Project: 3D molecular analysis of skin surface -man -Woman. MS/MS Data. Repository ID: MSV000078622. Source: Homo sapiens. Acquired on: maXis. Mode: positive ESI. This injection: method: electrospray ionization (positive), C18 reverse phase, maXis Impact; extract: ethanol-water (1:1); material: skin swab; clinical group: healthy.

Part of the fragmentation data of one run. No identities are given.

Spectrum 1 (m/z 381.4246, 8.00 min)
peak 131.1353 0.57
peak 154.9334 0.65
peak 207.2226 0.52
peak 234.0378 0.67
peak 254.9025 0.52
peak 285.0074 0.62
peak 286.8175 1.00
peak 289.9939 0.75
peak 297.9461 0.52
peak 309.0976 0.75
peak 337.8453 0.68
peak 338.3360 0.62
peak 341.3177 0.82
peak 344.8152 0.57
peak 348.2191 0.75
peak 353.7586 0.82
peak 360.1343 0.77
peak 379.3444 0.62

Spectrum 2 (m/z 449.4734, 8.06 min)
peak 120.0069 0.33
peak 132.9895 0.41
peak 179.0703 0.38
peak 221.0215 0.29
peak 228.0579 0.26
peak 274.1940 0.34
peak 275.7679 0.31
peak 311.1996 0.38
peak 315.0071 0.29
peak 381.2980 1.00
peak 383.3020 0.29
peak 391.8494 0.28
peak 438.2964 0.27
peak 447.1064 0.36
peak 447.2194 0.28
peak 447.2997 0.28
peak 447.3405 0.30
peak 447.3742 0.36

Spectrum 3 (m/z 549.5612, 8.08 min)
peak 175.9579 0.37
peak 227.0523 0.29
peak 232.2537 0.29
peak 241.0012 0.41
peak 241.0660 0.27
peak 305.1321 0.31
peak 316.2249 0.32
peak 347.2549 0.28
peak 353.2564 0.28
peak 439.3590 0.30
peak 460.2639 0.32
peak 469.1859 0.30
peak 473.3542 0.30
peak 480.2233 0.30
peak 498.9649 0.28
peak 518.3325 0.32
peak 547.2791 0.30
peak 547.3618 1.00

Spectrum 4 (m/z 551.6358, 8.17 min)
peak 90.0767 0.28
peak 108.1397 0.26
peak 133.0834 1.00
peak 135.0004 0.32
peak 177.1077 0.37
peak 197.0056 0.29
peak 283.2664 0.31
peak 314.3212 0.46
peak 327.1982 0.47
peak 327.2107 0.34
peak 357.3444 0.31
peak 397.3638 0.26
peak 464.4148 0.38
peak 481.2712 0.27
peak 517.8126 0.27
peak 548.3663 0.50
peak 549.3677 0.44
peak 551.6324 0.38

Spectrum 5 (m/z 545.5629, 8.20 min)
peak 149.1044 0.50
peak 153.1626 0.45
peak 225.0722 0.46
peak 270.9750 0.73
peak 271.1486 0.34
peak 275.1640 0.44
peak 319.1408 0.34
peak 333.6777 0.39
peak 343.2649 0.46
peak 367.1270 0.35
peak 431.2357 0.35
peak 468.8809 0.40
peak 478.9649 0.42
peak 481.2495 0.57
peak 509.3803 1.00
peak 513.3398 0.35
peak 543.1451 0.42
peak 543.3956 0.39

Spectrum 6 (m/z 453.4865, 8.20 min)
peak 124.9862 0.53
peak 135.0046 1.00
peak 181.0598 0.57
peak 269.1373 0.59
peak 280.0873 0.69
peak 306.1241 0.63
peak 318.0008 0.65
peak 350.9981 0.63
peak 371.1688 0.57
peak 375.3448 0.57
peak 375.3774 0.64
peak 376.3523 0.75
peak 392.3582 0.71
peak 394.3037 0.51
peak 409.2476 0.52
peak 450.3257 0.65
peak 451.2636 0.68
peak 451.3735 0.69

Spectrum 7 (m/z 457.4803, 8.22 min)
peak 151.0913 0.54
peak 153.0051 0.29
peak 168.0697 0.28
peak 169.1058 0.45
peak 231.0490 0.34
peak 265.0790 0.42
peak 293.2866 0.33
peak 295.1023 0.42
peak 313.2852 0.40
peak 375.3399 1.00
peak 376.3445 0.39
peak 377.3734 0.39
peak 386.7191 0.43
peak 413.2709 0.34
peak 416.8666 0.17
peak 454.3283 0.43
peak 455.2544 0.28
peak 455.3377 0.35

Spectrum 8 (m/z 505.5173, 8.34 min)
peak 191.0360 0.67
peak 213.9998 0.51
peak 221.1079 0.84
peak 225.1352 0.50
peak 236.1644 0.53
peak 251.0890 0.57
peak 271.3325 0.49
peak 359.9986 0.67
peak 361.3401 0.59
peak 374.3723 0.63
peak 415.9330 0.51
peak 426.1277 0.53
peak 448.3860 0.59
peak 479.9589 0.80
peak 481.1759 0.50
peak 486.7921 0.47
peak 503.3269 1.00
peak 503.3627 0.99

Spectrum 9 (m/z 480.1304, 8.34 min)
peak 141.1565 0.52
peak 149.0172 0.43
peak 197.1064 0.42
peak 211.9729 0.42
peak 240.1409 0.41
peak 272.7995 0.45
peak 297.3353 0.46
peak 327.0777 0.47
peak 334.2054 0.40
peak 335.3020 0.47
peak 342.9299 0.41
peak 362.3318 0.43
peak 432.9816 0.49
peak 448.3354 0.47
peak 448.7442 0.43
peak 465.3528 1.00
peak 466.3600 0.47
peak 477.2861 0.45

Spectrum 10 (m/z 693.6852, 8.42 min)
peak 123.0785 0.52
peak 139.1568 0.50
peak 165.0859 0.56
peak 209.0746 0.59
peak 209.1178 0.53
peak 402.1987 0.60
peak 414.2228 0.57
peak 493.2544 0.48
peak 509.3883 0.49
peak 620.3976 0.53
peak 660.6798 0.64
peak 664.4238 0.90
peak 666.4564 0.55
peak 681.2130 0.61
peak 690.4911 0.80
peak 691.4503 0.81
peak 691.4698 1.00
peak 691.4905 0.82

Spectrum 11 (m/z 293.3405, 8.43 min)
peak 79.0456 0.07
peak 97.0901 0.07
peak 116.1051 0.05
peak 124.1071 0.07
peak 134.9060 0.09
peak 142.1253 0.07
peak 151.1087 0.06
peak 158.0151 0.07
peak 160.1311 1.00
peak 161.1346 0.07
peak 171.9487 0.03
peak 191.1435 0.03
peak 226.9454 0.07
peak 233.0682 0.03
peak 233.1198 0.05
peak 263.7852 0.08
peak 273.2174 0.06
peak 291.1493 0.11

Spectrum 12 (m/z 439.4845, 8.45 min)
peak 99.0467 0.98
peak 105.0685 1.00
peak 106.9966 0.56
peak 143.9146 0.75
peak 155.8885 0.75
peak 157.0808 0.65
peak 165.8460 0.71
peak 192.8251 0.56
peak 221.0311 0.84
peak 235.8038 0.71
peak 265.2542 0.69
peak 287.1616 0.58
peak 297.2599 0.84
peak 325.1662 0.80
peak 401.2651 0.55
peak 419.3530 0.65
peak 424.9908 0.62
peak 436.9241 0.82

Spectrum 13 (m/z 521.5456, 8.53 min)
peak 133.0819 0.76
peak 153.0819 0.58
peak 210.1119 0.50
peak 232.1307 0.48
peak 276.1495 0.47
peak 308.2212 0.51
peak 333.2030 0.48
peak 355.2096 0.46
peak 358.2763 0.53
peak 373.2692 0.61
peak 395.1116 0.45
peak 423.3279 0.46
peak 518.3292 0.89
peak 518.8353 1.00
peak 519.3322 0.58
peak 519.3649 0.71
peak 519.4176 0.73
peak 519.8336 0.51

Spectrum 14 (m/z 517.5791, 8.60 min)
peak 126.9785 0.56
peak 139.1449 0.52
peak 187.0975 0.77
peak 207.1283 0.56
peak 235.1229 0.59
peak 248.7613 0.59
peak 270.9832 1.00
peak 272.9738 0.54
peak 313.2961 0.61
peak 429.2924 0.56
peak 450.3264 0.61
peak 450.3602 0.95
peak 481.8092 0.79
peak 485.2973 0.61
peak 493.2451 0.90
peak 514.3864 0.69
peak 515.3234 0.66
peak 515.3439 0.66

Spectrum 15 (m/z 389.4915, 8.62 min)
peak 117.0884 0.48
peak 127.1446 0.27
peak 141.1602 0.39
peak 149.0220 1.00
peak 158.0425 0.27
peak 167.0301 0.49
peak 175.1360 0.31
peak 241.1783 0.27
peak 255.2664 0.37
peak 256.2676 0.26
peak 270.8216 0.31
peak 304.9839 0.27
peak 313.3122 0.26
peak 347.2846 0.27
peak 348.3032 0.37
peak 359.1425 0.26
peak 371.3604 0.30
peak 387.4125 0.39

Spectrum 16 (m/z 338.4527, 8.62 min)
peak 134.9995 0.48
peak 149.1339 0.49
peak 184.0200 0.69
peak 202.9940 0.51
peak 206.1559 0.82
peak 209.1954 0.38
peak 226.2185 0.48
peak 240.2274 0.62
peak 254.2457 0.52
peak 261.2672 0.55
peak 269.2619 0.80
peak 270.9690 0.34
peak 275.1051 0.39
peak 303.3058 0.66
peak 304.2997 0.42
peak 321.3095 1.00
peak 321.3421 0.54
peak 325.2848 0.62

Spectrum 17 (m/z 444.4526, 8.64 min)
peak 95.0831 0.86
peak 123.0608 0.67
peak 144.0723 0.68
peak 149.1340 0.79
peak 167.1813 0.86
peak 201.1245 0.96
peak 221.1289 0.77
peak 234.9005 0.67
peak 306.8878 1.00
peak 309.2767 0.70
peak 376.2617 0.70
peak 390.2966 0.72
peak 402.3663 0.79
peak 407.3669 0.75
peak 441.2482 0.72
peak 441.7612 0.75
peak 442.2527 0.88
peak 442.3272 0.70

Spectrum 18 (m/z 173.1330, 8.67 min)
peak 170.9585 0.73
peak 171.0678 1.00
peak 171.0887 0.94

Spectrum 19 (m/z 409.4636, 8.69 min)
peak 138.1749 0.68
peak 156.9213 0.81
peak 214.2504 0.59
peak 222.9760 0.68
peak 270.9771 0.83
peak 296.9068 0.66
peak 317.3454 0.74
peak 320.8643 0.49
peak 338.9586 0.85
peak 341.9066 0.81
peak 358.4037 0.49
peak 360.7166 1.00
peak 361.7339 0.75
peak 377.2503 0.83
peak 395.3523 0.79
peak 407.1780 0.72
peak 407.2101 0.68
peak 407.2985 0.55

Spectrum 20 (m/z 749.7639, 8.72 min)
peak 150.0149 0.53
peak 226.9520 0.48
peak 241.0394 0.57
peak 266.8903 0.56
peak 315.0033 0.49
peak 365.1519 0.48
peak 373.1649 0.49
peak 393.9453 0.58
peak 450.9689 0.55
peak 465.3428 0.53
peak 472.9175 0.59
peak 474.9349 1.00
peak 599.4495 0.49
peak 665.5270 0.54
peak 675.0366 0.63
peak 698.2065 0.57
peak 732.5037 0.54
peak 747.5527 0.76

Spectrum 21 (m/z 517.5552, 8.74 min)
peak 111.0353 0.73
peak 115.0740 1.00
peak 125.0911 0.95
peak 226.9514 0.76
peak 233.1138 0.64
peak 234.1205 0.87
peak 261.1291 0.69
peak 262.1461 0.95
peak 315.0062 0.78
peak 331.1030 0.75
peak 347.1254 0.80
peak 349.1934 0.98
peak 352.8019 0.91
peak 383.3192 0.80
peak 450.3311 0.80
peak 486.3057 0.82
peak 514.4148 0.82
peak 515.3606 0.76

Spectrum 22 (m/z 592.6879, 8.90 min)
peak 127.0284 0.59
peak 156.0731 0.59
peak 184.8963 0.50
peak 323.9703 0.58
peak 331.2271 0.67
peak 409.9225 0.71
peak 461.0576 0.50
peak 462.7725 0.57
peak 480.8028 0.53
peak 539.4772 0.51
peak 561.5164 0.63
peak 578.3557 0.53
peak 582.5984 0.66
peak 589.3985 0.93
peak 589.4479 1.00
peak 589.9022 0.75
peak 590.4601 0.51
peak 590.7166 0.61

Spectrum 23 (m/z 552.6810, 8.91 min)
peak 121.1045 0.34
peak 176.9690 0.35
peak 252.9317 0.30
peak 272.2509 0.53
peak 280.2617 0.29
peak 281.2757 0.27
peak 298.3485 0.67
peak 299.3493 0.28
peak 303.1531 0.28
peak 314.2612 0.39
peak 314.3126 0.28
peak 460.2846 0.30
peak 469.2068 0.35
peak 471.2131 0.29
peak 505.2377 0.28
peak 518.4952 0.28
peak 535.4927 0.54
peak 550.6273 1.00

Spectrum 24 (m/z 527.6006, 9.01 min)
peak 135.0104 0.63
peak 150.0104 0.43
peak 150.9184 0.45
peak 181.0554 0.55
peak 227.1319 0.41
peak 231.1257 0.71
peak 256.0105 0.49
peak 265.9622 0.54
peak 285.0088 0.49
peak 288.9627 0.43
peak 323.9773 0.54
peak 383.9789 0.47
peak 461.2325 0.46
peak 495.3837 0.42
peak 524.5931 0.47
peak 525.2921 1.00
peak 525.3317 0.49
peak 525.6053 0.43

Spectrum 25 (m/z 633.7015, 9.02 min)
peak 127.1517 0.71
peak 155.2042 0.54
peak 158.9699 0.64
peak 189.1575 0.46
peak 255.2692 0.90
peak 259.1560 0.47
peak 283.2613 0.51
peak 309.2496 0.56
peak 321.7606 0.48
peak 343.0382 0.54
peak 361.2357 0.62
peak 362.9225 0.61
peak 364.9172 0.48
peak 409.2216 0.58
peak 430.9126 0.72
peak 566.8900 0.57
peak 590.2837 0.71
peak 631.4415 1.00

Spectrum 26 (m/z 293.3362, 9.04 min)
peak 90.9764 0.14
peak 99.0648 0.15
peak 134.0940 0.12
peak 139.1430 0.16
peak 142.1185 0.16
peak 156.0033 0.17
peak 158.0254 0.16
peak 158.9623 0.13
peak 160.1325 1.00
peak 161.1319 0.16
peak 174.1872 0.12
peak 195.8241 0.11
peak 226.9519 0.17
peak 233.1142 0.13
peak 241.9644 0.25
peak 251.1056 0.17
peak 254.1512 0.15
peak 273.2148 0.23

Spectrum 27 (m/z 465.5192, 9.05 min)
peak 134.9995 0.36
peak 226.9519 0.41
peak 240.9626 0.43
peak 247.0108 0.26
peak 265.9620 0.22
peak 293.2196 0.38
peak 295.0864 0.31
peak 315.1841 0.40
peak 330.9117 0.25
peak 354.8500 0.32
peak 365.1527 0.31
peak 398.2388 0.40
peak 399.1725 0.32
peak 415.3665 0.35
peak 463.0673 0.37
peak 463.2951 1.00
peak 463.3671 0.27
peak 463.7765 0.27

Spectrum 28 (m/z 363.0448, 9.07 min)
peak 158.0232 0.17
peak 158.9636 0.12
peak 182.8943 0.08
peak 226.9493 1.00
peak 226.9816 0.15
peak 227.9516 0.13
peak 229.1850 0.09
peak 263.2308 0.08
peak 280.1125 0.13
peak 293.9942 0.11
peak 294.2092 0.12
peak 317.1626 0.09
peak 321.2722 0.12
peak 346.2524 0.12
peak 360.1064 0.09
peak 361.1052 0.22
peak 361.1493 0.09
peak 361.3346 0.10

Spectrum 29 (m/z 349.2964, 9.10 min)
peak 137.1020 0.58
peak 158.1261 0.64
peak 160.1341 0.20
peak 192.1583 0.78
peak 218.1674 0.86
peak 247.3089 0.60
peak 311.2335 0.48
peak 328.0272 0.88
peak 341.9456 1.00
peak 347.1645 0.74

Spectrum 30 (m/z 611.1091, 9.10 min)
peak 134.9991 0.30
peak 137.0903 0.26
peak 200.9479 0.28
peak 226.9527 0.25
peak 229.0318 0.24
peak 270.9754 1.00
peak 271.9739 0.25
peak 318.9232 0.29
peak 357.0512 0.30
peak 388.8537 0.27
peak 400.9889 0.32
peak 401.9337 0.27
peak 405.9328 0.30
peak 406.9555 0.52
peak 524.8226 0.24
peak 525.2831 0.25
peak 526.6704 0.28
peak 609.4371 0.27
